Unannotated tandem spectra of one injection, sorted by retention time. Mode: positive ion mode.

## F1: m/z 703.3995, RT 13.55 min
strong (>30%): 671.3824 672.3860 703.4092
medium (5-30%): 95.0812 149.1312 184.0736 228.1466 418.2662 441.2080 442.2268 483.2271 497.2771 498.2775 573.5012 631.3115 645.3685 646.3839 647.3386 669.4166 673.3328 673.3853 685.3977 686.3988 689.3896 700.5167 701.4137
weak (<5%): 317.1223 484.2287

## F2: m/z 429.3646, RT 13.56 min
strong (>30%): 165.0905 205.1210
medium (5-30%): 137.0938 139.0722 149.0947 151.0744 159.1163 163.1115 166.0939 173.1292 175.1120 177.0896 187.1130 189.1273 191.1070 192.1109 201.1321 219.1360 233.1531 429.3687
weak (<5%): 123.1171 135.0782 164.1120 177.1314 178.0954 179.1044 206.1254 215.1459

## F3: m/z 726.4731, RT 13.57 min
strong (>30%): 625.3601 685.4349 686.4413
medium (5-30%): 345.1709 401.2515 439.1897 481.2037 495.2830 496.2643 513.2415 551.3343 552.3307 569.2999 570.3011 608.3853 626.3645 647.4265 648.4256 663.4349 664.4524 681.4307 682.4380 685.3652 687.4511
weak (<5%): 359.0228 553.3263 599.5081 609.4082

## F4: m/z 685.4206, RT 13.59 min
strong (>30%): 111.1229 181.0815 187.0354 261.2330 311.2541 313.2722 513.2250 514.2402 515.2436 570.3038 571.3130 573.4796 574.4827 575.4940
medium (5-30%): 149.0996 161.1339 169.0322 175.1458 192.0677 338.2847 483.2162 538.2848 591.3831 626.3593 683.5573

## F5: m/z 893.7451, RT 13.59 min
strong (>30%): 165.0903 429.3713 430.3742
medium (5-30%): 163.1111 191.1072 205.1244
weak (<5%): 116.0225 165.0666 166.0938 177.0855 201.1258 219.1369 247.1726 248.1689 291.3087 303.2240 411.3656 431.3777

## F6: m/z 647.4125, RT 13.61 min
strong (>30%): 647.4214
medium (5-30%): 423.1714 479.2332 535.3005 536.3007 591.3610
weak (<5%): 109.1007 121.0972 159.0797 163.0783 179.0666 187.1536 193.1229 203.0711 217.1941 235.1278 323.2381 336.2886 367.1052 379.2946 403.2010 424.1769 480.2387 481.2426 482.2223 592.3629 645.4561

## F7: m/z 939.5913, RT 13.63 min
strong (>30%): 939.6011
medium (5-30%): 659.3629 683.3717
weak (<5%): 313.2682 521.3340 660.3600 684.3651 777.5508 779.6127

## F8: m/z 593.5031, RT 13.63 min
strong (>30%): 313.2723 337.2743
medium (5-30%): 95.0847 107.0831 109.0984 125.1241 147.1184 163.1445 179.1828 181.1599 189.1667 239.2300 245.2222 257.2407 263.2417 280.2390 310.3139 314.2755 327.3423 338.2765 575.4951 576.4958
weak (<5%): 91.0521 137.1320 149.1306 161.1320 175.1416 258.2070

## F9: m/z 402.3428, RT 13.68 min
strong (>30%): 136.0517 137.0578 177.0907
medium (5-30%): 108.0538 109.0652 138.0646 149.0574 149.0966 150.0658 151.0718 163.0719 178.0946 191.1076 192.1100
weak (<5%): 105.0699 107.0432 123.0392 135.0760 139.0635 162.0666

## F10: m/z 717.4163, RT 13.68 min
strong (>30%): 669.4040 670.4114 702.4003 703.4020
medium (5-30%): 191.1437 228.1464 264.2683 276.0793 387.2591 402.2910 415.3137 416.3001 417.3147 467.2341 481.2375 497.2765 514.2567 519.2586 549.3225 550.3167 603.4686 614.3557 655.3719 656.3906 671.4094 687.4099 704.4149 715.5073

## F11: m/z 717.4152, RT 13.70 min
strong (>30%): 669.4045 670.4096 702.4019 703.4037
medium (5-30%): 402.2896 416.3036 481.2446 497.2819 498.2893 613.3392 671.4150 687.4171 688.4175 704.4050 717.4259
weak (<5%): 214.1301 228.1463 403.2902 417.3147 425.1885 441.2189 482.2503 514.2493 647.4346 648.4212 655.3862 660.3693 699.4046

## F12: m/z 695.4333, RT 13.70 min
strong (>30%): 479.2365 535.2963 536.2994 591.3590 592.3651 647.4219
medium (5-30%): 403.2037 423.1707 453.1820 480.2440 495.2615 509.2435 510.2418 527.2548 551.3342 565.3158 583.3126 593.3644 648.4286 649.4252
weak (<5%): 190.9029 415.2503 424.1707 481.2419 491.2365 535.2134 537.2958 639.3804

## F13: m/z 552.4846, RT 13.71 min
strong (>30%): 250.2525 262.2524
medium (5-30%): 95.0702 135.0964 209.0807 263.2550 280.2617 282.2783 313.1805 550.6289
weak (<5%): 121.0982 147.1148 161.1316 207.0602 233.2229 237.1254 239.0561 251.2369 253.1107 264.2596 272.2480 281.2595 536.4968 550.5511

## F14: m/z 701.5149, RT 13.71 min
strong (>30%): 401.2667
medium (5-30%): 121.1053 184.0744 197.0750 402.2733 417.2535 538.3046 573.4940 641.3947 641.5151 642.5220 671.3902 699.4130 699.5262
weak (<5%): 321.2383 341.2413 355.0764 357.1519 513.2346

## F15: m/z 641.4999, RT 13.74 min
strong (>30%): 145.0599 237.2204 266.2470 294.2424
medium (5-30%): 106.0487 163.0697 219.2107 238.2272 267.2500 295.2483 312.2520 381.2735 399.2815
weak (<5%): 107.0476 109.1021 111.1133 116.0294 135.1122 146.0647 187.0726 251.2339 280.2645 284.2592 313.2596 382.2795 400.2906 623.5074 624.5051

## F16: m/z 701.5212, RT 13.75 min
strong (>30%): 401.2659
medium (5-30%): 323.2522 402.2686
weak (<5%): 125.0214 403.2672 671.3790

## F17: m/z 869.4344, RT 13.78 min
strong (>30%): 401.2661 701.5289 702.5319
medium (5-30%): 125.0114 135.0761 191.0729 224.9414 251.1353 379.2614 402.2693 699.5090 701.3992 701.4631 703.5527

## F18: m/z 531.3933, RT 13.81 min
strong (>30%): 165.0904 265.1060
medium (5-30%): 137.0926 147.0805 149.0938 153.0890 164.0826 166.0939 205.1190 256.2577 262.2511 430.3748 431.3871 529.4589 531.3862
weak (<5%): 141.0923 205.1552 226.2539 237.1029 307.1145 510.4834

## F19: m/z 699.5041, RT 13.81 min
strong (>30%): 321.2407 401.2659
medium (5-30%): 323.2492 402.2655
weak (<5%): 105.0711 115.0744 117.0952 125.0241 145.0973 211.0927 301.2550 322.2444 324.2614 341.2431 367.1140 403.2734 414.2974 415.2400 418.2697 527.2565 535.3123 536.3010 573.4947 593.3719 597.4926 641.5103 642.5048 696.4800

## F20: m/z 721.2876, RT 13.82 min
strong (>30%): 495.2644 551.3282 553.3862
medium (5-30%): 138.0617 159.1181 237.1150 439.2047 440.2115 496.2777 497.2798 548.5368 552.3304 554.3889 555.3909 607.3908 608.3984 663.4546 669.3962 670.4150 671.4166 689.4208 702.4082 703.4052 704.4073
weak (<5%): 117.0588 164.8347 189.1054 591.4423

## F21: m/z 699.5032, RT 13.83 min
strong (>30%): 321.2381 401.2656
medium (5-30%): 125.0203 322.2433 402.2692 597.4977
weak (<5%): 299.2341 319.2620 323.2563 403.2606 417.2649 419.2727 573.4865 697.5047

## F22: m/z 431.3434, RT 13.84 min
strong (>30%): 165.0910 167.0689 191.1070 205.1208
medium (5-30%): 133.0989 135.0767 137.0928 139.0762 149.0982 151.0750 157.0977 163.1099 166.0957 175.0767 175.1114 177.0883 179.0710 179.1116 187.1485 190.1271 192.1111 199.1096 203.1048 206.1226 215.1395 219.1376 303.2240 429.3688

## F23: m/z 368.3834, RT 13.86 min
strong (>30%): 312.3249 368.3882
medium (5-30%): 130.1576 173.1149 237.1053 256.2632 257.2644 284.2973
weak (<5%): 209.0823 211.1538 279.1498 282.2831

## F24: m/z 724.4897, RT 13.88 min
strong (>30%): 495.2658 549.3097 551.3235 552.3334 605.3766 607.3896 608.3943 661.4411 662.4377 679.4534 680.4541 685.4346 686.4314
medium (5-30%): 439.2047 493.2492 494.2468 496.2693 550.3182 551.2643 553.3370 599.4983 606.3791 623.3922 647.4192 663.4414 664.4631 679.3800 685.3632

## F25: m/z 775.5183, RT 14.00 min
strong (>30%): 401.2664 519.3002
medium (5-30%): 125.0692 296.1593 313.2721 402.2770 475.3206 493.2679 495.2841 496.3057 497.2933 552.3317

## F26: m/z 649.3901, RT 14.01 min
strong (>30%): 425.1528 481.2124 537.2761 593.3344
medium (5-30%): 175.1118 209.0801 307.1091 331.1039 363.1743 364.1820 369.0901 375.2376 387.1702 388.1728 423.1651 425.1038 426.1513 427.1526 439.1991 440.2119 482.2254 483.2109 495.2733 537.2277 538.2816 539.2806 594.3408 647.4337

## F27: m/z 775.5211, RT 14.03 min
strong (>30%): 775.5325
medium (5-30%): 497.3094 498.3123 519.2922
weak (<5%): 95.0830 129.0550 149.0918 161.1353 181.0831 239.2400 243.0830 261.2209 293.1333 313.2687 335.2642 336.2648 337.2746 355.0657 401.2694 402.2758 475.3177 493.2841 497.2095 497.2503 519.2145 520.2923 521.2861 772.5167

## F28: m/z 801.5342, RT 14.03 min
strong (>30%): 521.3123 522.3116
medium (5-30%): 123.0419 133.1010 135.1152 184.0728 213.1483 295.1313 299.1442 337.2766 391.1993

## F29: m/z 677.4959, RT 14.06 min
strong (>30%): 677.5034
medium (5-30%): 435.2822 436.2887 549.3081 590.4765 591.4792 605.3751
weak (<5%): 175.1264 235.1302 301.2548 348.2516 401.2594 439.2030 493.2436 495.2771 511.2552 512.2595 544.4785 550.3021 567.3201 572.4725 606.3806 623.3916 624.3893 659.4817 660.4998 661.4441 662.4399

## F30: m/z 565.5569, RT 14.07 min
strong (>30%): 282.2789 310.3098
medium (5-30%): 281.2953 283.2787 299.3046 309.3230 311.3123 327.3353 328.3331
weak (<5%): 284.2832 300.3111 311.2523 312.3203 329.3454

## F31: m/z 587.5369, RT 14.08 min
strong (>30%): 558.0236
medium (5-30%): 108.0903 165.0493 205.1253 313.2704 455.9886 476.0002 476.9978

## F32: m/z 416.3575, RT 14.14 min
strong (>30%): 151.0739
medium (5-30%): 150.0665 152.0806 177.0885 191.1066 416.3628
weak (<5%): 107.0457 122.0704 123.0800 135.0805 164.0812 192.1094 205.1232

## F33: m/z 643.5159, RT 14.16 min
strong (>30%): 197.0786 253.1077 323.2409 343.2652

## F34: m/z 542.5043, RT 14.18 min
strong (>30%): 252.2693 270.2783 524.5048
medium (5-30%): 237.2206 240.2677 253.2697 256.2653 271.2813 272.2561 283.2641 284.2936 311.2915 312.2969 506.4930 525.5061 540.5388
weak (<5%): 197.0802 205.9746 215.1823 248.9819 250.9576 252.2285 252.9888 267.1170 311.2608 514.2593 524.4353 526.5215

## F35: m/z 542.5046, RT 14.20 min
strong (>30%): 252.2677 270.2802 524.5031
medium (5-30%): 95.0836 109.0968 226.2527 240.2679 241.2694 253.2702 254.2462 256.2656 257.2605 271.2809 272.2572 283.2641 284.2943 311.2924 506.4904 507.4938 525.5054 540.5325
weak (<5%): 81.0715 97.0956 198.2142 223.0936 256.2364 267.1139 274.2787

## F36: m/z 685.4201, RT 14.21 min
strong (>30%): 131.0845 147.1212 169.0259 197.0806 311.2970 573.4858 575.5027 669.4990 683.5041
medium (5-30%): 121.0557 123.0430 177.1343 193.0804 574.4919

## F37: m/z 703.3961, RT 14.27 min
strong (>30%): 671.3807 672.3853
medium (5-30%): 483.2264 575.5032 645.3607 646.3598 673.3873 685.3939 700.4137 701.4293
weak (<5%): 134.9790 137.0564 184.0748 189.1663 191.1763 219.2122 301.2537 341.2715 484.2272 569.4587 573.4896 589.2951 631.3040 632.3213 647.3505 671.2853 686.3945 701.5668

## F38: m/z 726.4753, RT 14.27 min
strong (>30%): 591.3616 647.4215 648.4214 685.4311 686.4459
medium (5-30%): 149.1319 479.2319 495.2634 496.2663 497.2721 535.3022 536.3042 551.3293 552.3281 553.3331 592.3639 597.4807 598.4919 599.5035 605.3788 607.3843 608.3926 648.3712 649.4426 664.4578 683.4081 685.3732 687.4363

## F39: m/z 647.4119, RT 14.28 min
strong (>30%): 479.2333 535.2962 536.3015 591.3578 592.3630
medium (5-30%): 423.1725 424.1738 480.2346 535.2294 537.3063 593.3705
weak (<5%): 347.1397 367.1127 403.1998 479.1663 481.2490 538.3156

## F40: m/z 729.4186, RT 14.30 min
strong (>30%): 647.4203 729.4251
medium (5-30%): 535.3011 536.2929 591.3542 592.3647 648.4279 649.4250 683.4155 685.4388 686.4383
weak (<5%): 133.0999 139.0674 151.1485 195.1385 237.1092 249.1099 295.1513 306.1403 335.1836 353.2034 479.2415 549.3035 593.3609 607.3659 647.3207 684.4120 687.4550

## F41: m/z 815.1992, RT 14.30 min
strong (>30%): 239.0967 285.0092 299.0609 355.0705 356.0659 359.0262
medium (5-30%): 147.0651 149.0474 167.0588 221.0835 223.0852 225.0459 226.0377 240.0957 281.0495 300.0657 301.0678 326.9632 341.0130 344.9763 357.0798 360.0359 401.9817 415.0391 417.0292 419.0032 419.9889 429.0802

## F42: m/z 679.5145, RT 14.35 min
strong (>30%): 377.2652 401.2634 677.5278 679.5235
medium (5-30%): 321.2843 323.2511 378.2719 379.2731 402.2711 403.2789 495.2661 549.3109 551.3200 605.3710 607.4153 676.5262
weak (<5%): 125.0259 179.0686 187.1011 295.2619 322.2475 378.2218 383.1419 493.2498 494.2686 569.3026 663.4398 677.4543

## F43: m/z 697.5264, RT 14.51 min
strong (>30%): 95.0872 153.0543 193.0781 209.0745 238.1111 253.1011 308.1101 335.2621 414.2976 479.2301 481.3740 535.3079 575.4991 594.3467 695.5396

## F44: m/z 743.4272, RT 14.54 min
strong (>30%): 148.9979 619.4796 702.4126 741.4614
medium (5-30%): 137.0529 137.1328 164.0451 166.0923 205.1958 213.0588 237.1044 448.2566 467.2794 497.2849 535.0883 592.3665 597.4961 639.3793

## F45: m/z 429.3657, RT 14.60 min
strong (>30%): 165.0901
medium (5-30%): 149.0931 163.1091 164.0825 166.0926 175.1106 177.0896 191.1051 205.1229 219.1352
weak (<5%): 109.0989 119.0855 135.0792 135.1154 136.0835 137.0934 163.0726 173.1250 179.1027 187.1142 190.0999 201.1278 203.1395 206.1308 233.1532 247.1718 303.2392 429.3718

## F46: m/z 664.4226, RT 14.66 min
strong (>30%): 439.2025 495.2672 496.2680 551.3287
medium (5-30%): 135.1174 197.0883 213.1609 267.2049 295.2380 363.1769 371.2312 383.1408 384.1458 405.3490 406.3549 440.2085 497.2744 527.3890 552.3322 607.3900 608.3959
weak (<5%): 120.0428 138.0500 215.1745 251.1633 307.1117 354.1571 495.0430

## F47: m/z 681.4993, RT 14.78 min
strong (>30%): 401.2647 681.5067
medium (5-30%): 402.2657 403.2635
weak (<5%): 125.0151 197.0780 299.2359 495.2637 551.3408 607.3972 621.4897

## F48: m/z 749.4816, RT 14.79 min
strong (>30%): 401.2651 681.5092 682.5118
medium (5-30%): 123.1184 187.0299 402.2699 620.4824 647.4234 681.3379 683.5071 709.3837 710.3774

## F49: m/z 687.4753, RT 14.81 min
strong (>30%): 685.4309
medium (5-30%): 147.1046 189.1588 205.1602 301.2530 333.1658 335.1626 575.5068 684.5228 685.5384
weak (<5%): 134.1033 151.1429 175.1457 193.0850 201.1753 210.9987 235.0601 253.0998 262.1973 263.0686 393.1853 573.4904 683.5089 685.2878 685.3329

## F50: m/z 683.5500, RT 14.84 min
strong (>30%): 401.2655 681.5059
medium (5-30%): 195.1051 367.1794 402.2696
weak (<5%): 125.0229 227.0751 253.1106 263.2495 278.1402 552.3166 608.3828 609.4085

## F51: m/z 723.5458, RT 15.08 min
strong (>30%): 685.4332 723.5541
medium (5-30%): 148.9977 361.2690 445.2484 445.2934 446.2942 495.2566 496.2563 597.4894 686.4451
weak (<5%): 134.9769 261.2065 265.1051 362.2760 439.2154 447.2900 494.2476 511.2495 661.4445 663.5118 664.4587 679.4423 721.3908 721.5327

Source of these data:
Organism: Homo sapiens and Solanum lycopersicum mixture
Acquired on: maXis
Sample: material: mixture of human serum (NIST SRM 1950), human fecal extracts and tomato seedling extract; extract: 70/30 methanol/water, SPE Oasis HLB; serum percent: 20
Dataset: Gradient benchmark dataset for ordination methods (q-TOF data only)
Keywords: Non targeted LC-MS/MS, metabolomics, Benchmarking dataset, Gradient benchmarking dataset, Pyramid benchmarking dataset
